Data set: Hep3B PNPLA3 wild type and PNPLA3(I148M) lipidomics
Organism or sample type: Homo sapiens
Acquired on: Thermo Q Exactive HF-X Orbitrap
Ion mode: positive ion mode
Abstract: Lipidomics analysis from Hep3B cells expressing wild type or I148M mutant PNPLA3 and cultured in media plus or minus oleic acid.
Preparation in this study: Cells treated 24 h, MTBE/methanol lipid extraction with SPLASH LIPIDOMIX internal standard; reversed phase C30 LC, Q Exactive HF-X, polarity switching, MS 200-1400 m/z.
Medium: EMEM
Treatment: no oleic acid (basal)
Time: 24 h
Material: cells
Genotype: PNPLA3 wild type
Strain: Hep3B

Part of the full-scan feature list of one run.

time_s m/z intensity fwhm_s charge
1233 810.7541 3.2e8 5 1
1233 924.8007 5.8e7 5 1
1234 914.8166 2.9e7 11 1
1234 815.7088 1.1e7 5 1
1235 978.8478 1.4e8 5 1
1236 952.8324 4.7e8 5 1
1236 957.7875 1.7e7 5 1
1238 926.8167 3.4e8 5 1
1238 931.7725 1.3e7 4 1
1238 940.8316 8.7e6 6 1
1238 369.3513 2.6e7 4 1
1238 714.6177 2.0e7 4 1
1239 824.7691 3.2e7 4 1
1239 907.7715 2.3e7 4 1
1240 902.8165 1.5e9 4 1
1240 1787.5988 3.3e7 4 1
1241 1761.5845 1.0e8 4 1
1242 876.8009 3.0e9 5 1
1242 603.5341 1.1e8 5 1
1242 881.7559 2.2e7 5 1
1243 1735.5688 2.4e8 4 1
1243 869.2567 9.8e6 5 -
1243 884.4427 9.7e6 5 -
1244 1709.5533 2.5e8 5 1
1245 577.5185 2.5e8 7 1
1245 850.7853 2.9e9 6 1
1245 1683.5376 3.2e8 5 1
1245 843.5734 1.1e7 5 -
1245 858.0894 1.0e7 5 -
1245 605.5496 8.2e6 5 1
1246 855.7405 1.5e7 11 1
1247 1657.5217 2.0e8 5 1
1248 824.7697 2.0e9 5 1
1248 551.5029 2.5e8 6 1
1248 1631.5062 1.3e8 4 1
1248 549.4873 1.1e7 7 1
1249 579.5340 2.1e7 5 1
1249 829.7247 1.9e7 6 1
1249 523.4715 1.1e7 5 1
1250 902.8164 2.6e8 7 1
1251 952.8320 9.4e6 5 1
1253 881.7564 1.0e7 5 1
1253 1723.5678 7.8e6 7 1
1254 940.8310 8.9e6 6 1
1255 916.8320 2.3e8 5 1
1255 838.7851 1.6e8 5 1
1255 928.8318 9.8e7 7 1
1255 954.8476 7.9e7 6 1
1255 369.3512 1.7e7 5 1
1256 890.8165 9.5e8 5 1
1256 895.7721 2.3e7 5 1
1256 617.5498 1.5e7 5 1
1257 1763.5997 1.9e7 5 1
1258 591.5342 3.9e7 6 1
1258 1737.5849 2.4e7 4 1
1260 864.8010 1.0e9 6 1
1260 1711.5690 3.1e7 4 1
1260 869.7562 2.6e7 7 1
1260 920.8250 1.1e7 5 1
1261 1006.8789 1.8e7 10 -
1262 838.7855 4.9e8 4 1
1262 565.5186 3.1e7 6 1
1262 1685.5529 1.8e7 4 1
1263 843.7407 1.7e7 5 1
1264 980.8636 9.2e7 6 1
1264 942.8478 1.4e7 8 1
1264 1007.8818 1.3e7 9 1
1265 369.3513 7.7e6 5 -
1266 954.8479 9.0e7 5 1
1267 930.8481 8.3e8 5 1
1267 957.8615 2.5e7 6 1
1267 935.8034 2.2e7 5 1
1267 1843.6634 1.3e7 5 1
1267 986.8730 8.4e6 5 1
1269 1817.6485 3.6e7 5 1
1269 631.5654 3.6e7 5 1
1269 909.7882 2.3e7 6 1
1269 960.8559 8.4e6 5 1
1270 904.8324 1.9e9 6 1
1270 1791.6322 9.7e7 4 1
1271 603.5342 1.7e7 7 1
1271 928.8316 1.2e7 4 1
1271 1765.6163 9.8e7 4 1
1272 605.5499 8.7e7 6 1
1273 878.8167 2.4e9 5 1
1273 1739.6004 1.5e8 4 1
1273 577.5186 6.2e7 7 1
1273 883.7720 2.5e7 6 1
1275 1713.5850 1.2e8 4 1
1276 579.5343 1.2e8 6 1
1276 1687.5694 9.3e7 4 1
1277 852.8013 1.9e9 5 1
1277 551.5031 6.4e7 5 1
1277 908.8247 9.1e6 4 1
1277 1501.3842 8.3e6 7 1
1278 857.7563 3.3e7 5 1
1278 666.6187 2.8e7 4 1
1279 369.3513 1.9e8 5 1
1279 1211.1401 2.4e7 4 1
1279 1263.1713 1.5e7 4 1
1279 1807.6933 1.1e7 4 1
1280 982.8791 1.9e7 8 -
1280 692.6338 1.4e7 4 1
1281 944.8637 5.9e7 5 1
1281 983.8782 2.1e7 20 -
1283 918.8483 3.0e8 5 1
1283 956.8639 2.5e7 11 1
1283 923.8037 1.3e7 6 1
1285 892.8327 4.1e8 6 1
1286 897.7877 2.4e7 6 1
1287 1008.8948 1.1e7 10 1
1288 871.7723 1.1e7 4 1
1289 866.8171 2.1e8 4 1
1290 1291.2028 1.2e7 4 1
1291 1381.2501 1.1e7 5 1
1292 744.6650 1.4e8 5 1
1292 369.3513 1.2e8 5 1
1292 984.8917 2.2e7 14 1
1293 958.8793 2.7e8 6 1
1293 1471.2963 2.4e7 4 1
1293 963.8345 8.5e6 5 1
1294 701.6186 4.0e7 58 -
1294 659.5967 9.3e6 6 1
1294 1659.4955 8.6e6 4 1
1294 932.8638 7.9e8 6 1
1294 937.8191 2.5e7 5 1
1295 1847.6944 1.2e7 5 1
1295 988.8891 7.8e6 6 1
1297 633.5811 2.0e7 7 1
1297 1821.6783 1.9e7 5 1
1298 906.8482 1.1e9 6 1
1298 1795.6632 2.8e7 4 1
1298 702.6218 2.0e7 59 -
1298 605.5498 1.9e7 5 1
1298 681.6501 1.4e7 66 -
1298 927.7763 7.9e6 6 1
1299 911.8031 3.2e7 6 1
1299 962.8720 1.1e7 6 1
1300 577.5187 7.9e6 10 1
1301 1769.6478 2.4e7 4 1
1302 880.8326 9.2e8 5 1
1302 579.5343 3.3e7 5 1
1302 885.7878 2.7e7 5 1
1302 607.5657 2.4e7 6 1
1302 1743.6312 2.1e7 4 1
1302 936.8570 1.1e7 4 1
1302 1538.4763 1.0e7 4 1
1303 1990.9695 1.1e7 4 1
1304 1333.3216 1.7e8 4 1
1304 675.6774 8.7e7 4 1
1304 1332.3156 1.8e7 4 -
1304 1026.9947 1.5e7 4 1
1304 972.8947 1.4e7 7 1
1305 1326.2779 2.3e8 4 1
1305 1983.9248 2.4e7 4 1
1305 1325.2719 1.6e7 4 -
1306 369.3513 1.1e9 5 1
1306 1976.8809 3.4e7 4 1
1306 243.2106 1.3e7 5 1
1306 257.2262 1.1e7 5 1
1306 259.2419 8.7e6 5 1
1306 215.1794 8.5e6 5 1
1306 287.2731 7.8e6 7 1
1307 1319.2346 2.2e8 5 1
1307 668.6338 1.2e8 5 1
1307 1019.9514 1.8e7 5 1
1307 1302.2056 7.7e6 4 1
1308 946.8792 4.3e7 7 1
1308 1969.8351 3.0e7 4 1
1310 920.8637 5.5e7 5 1
1310 1943.8208 7.8e6 4 1
1310 1293.2187 4.6e7 4 1
1310 1917.8037 1.4e7 4 1
1313 1267.2029 1.7e8 5 1
1313 1891.7883 8.9e7 4 1
1313 642.6180 2.8e7 5 1
1313 1250.1764 2.0e7 5 1
1313 383.3669 1.8e7 7 1
1313 1307.2341 1.1e7 6 1
1314 746.6817 4.9e7 5 1
1314 894.8479 2.1e7 6 1
1314 1371.2655 1.1e7 5 1
1317 986.9108 2.2e8 5 1
1317 991.8649 8.2e6 5 1
1318 960.8955 5.6e8 5 1
1318 965.8505 2.2e7 5 1
1318 687.6292 7.7e6 6 1
1319 661.6127 8.4e6 9 1
1321 934.8798 3.6e8 9 1
1321 685.6240 1.7e7 254 -
1321 1012.9253 1.1e7 9 1
1321 682.6537 8.0e6 191 1
1322 772.6963 1.9e7 4 1
1323 939.8351 1.5e7 9 1
1325 798.7120 7.7e6 5 1
1327 908.8641 1.9e8 5 1
1327 913.8194 9.8e6 5 1
1327 1000.9269 2.4e7 5 1
1329 974.9112 6.5e7 6 1
1336 1375.2976 5.5e7 5 1
